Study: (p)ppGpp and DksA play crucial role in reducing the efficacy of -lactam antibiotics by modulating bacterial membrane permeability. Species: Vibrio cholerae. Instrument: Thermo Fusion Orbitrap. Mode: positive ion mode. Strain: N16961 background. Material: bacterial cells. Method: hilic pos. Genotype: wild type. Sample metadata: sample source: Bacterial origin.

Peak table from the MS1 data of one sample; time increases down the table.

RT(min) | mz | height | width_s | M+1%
6.74 | 330.7665 | 9.9e3 | 26 | -
6.74 | 142.0350 | 9.9e3 | 35 | -
6.74 | 235.1904 | 8.8e3 | 39 | -
6.74 | 212.8423 | 8.2e3 | 35 | -
6.74 | 290.2690 | 8.0e3 | 39 | -
6.74 | 103.1231 | 7.2e3 | 11 | -
6.74 | 398.6912 | 7.2e3 | 19 | -
6.74 | 460.6915 | 7.2e3 | 19 | -
6.74 | 306.2429 | 7.2e3 | 34 | -
6.74 | 99.1170 | 7.0e3 | 23 | -
6.74 | 309.2466 | 6.9e3 | 32 | -
6.74 | 209.1761 | 6.7e3 | 10 | -
6.74 | 307.1905 | 6.4e3 | 21 | -
6.74 | 537.1658 | 6.3e3 | 32 | -
6.74 | 396.6938 | 6.3e3 | 19 | -
6.74 | 204.2201 | 6.2e3 | 19 | -
6.74 | 111.1169 | 6.2e3 | 21 | -
6.77 | 103.0755 | 6.6e4 | 133 | -
6.77 | 270.8105 | 4.3e4 | 34 | -
6.77 | 362.7144 | 2.6e4 | 34 | -
6.77 | 346.7404 | 2.1e4 | 32 | -
6.77 | 324.7585 | 2.0e4 | 32 | -
6.77 | 268.9461 | 1.9e4 | 26 | -
6.77 | 137.1325 | 1.8e4 | 248 | -
6.77 | 246.7841 | 1.7e4 | 19 | -
6.77 | 228.2322 | 1.7e4 | 39 | -
6.77 | 116.0166 | 1.6e4 | 65 | -
6.77 | 85.1013 | 1.6e4 | 127 | -
6.77 | 382.6988 | 1.6e4 | 26 | -
6.77 | 320.7168 | 1.3e4 | 23 | -
6.77 | 215.1254 | 1.3e4 | 49 | -
6.77 | 188.8253 | 1.3e4 | 26 | -
6.77 | 280.1625 | 1.2e4 | 119 | -
6.77 | 170.8544 | 1.2e4 | 28 | -
6.77 | 264.2533 | 1.2e4 | 51 | -
6.77 | 187.1264 | 1.2e4 | 42 | -
6.77 | 180.1594 | 1.1e4 | 39 | -
6.77 | 89.0598 | 1.1e4 | 122 | -
6.77 | 136.0757 | 1.1e4 | 34 | -
6.77 | 153.1274 | 9.2e3 | 34 | -
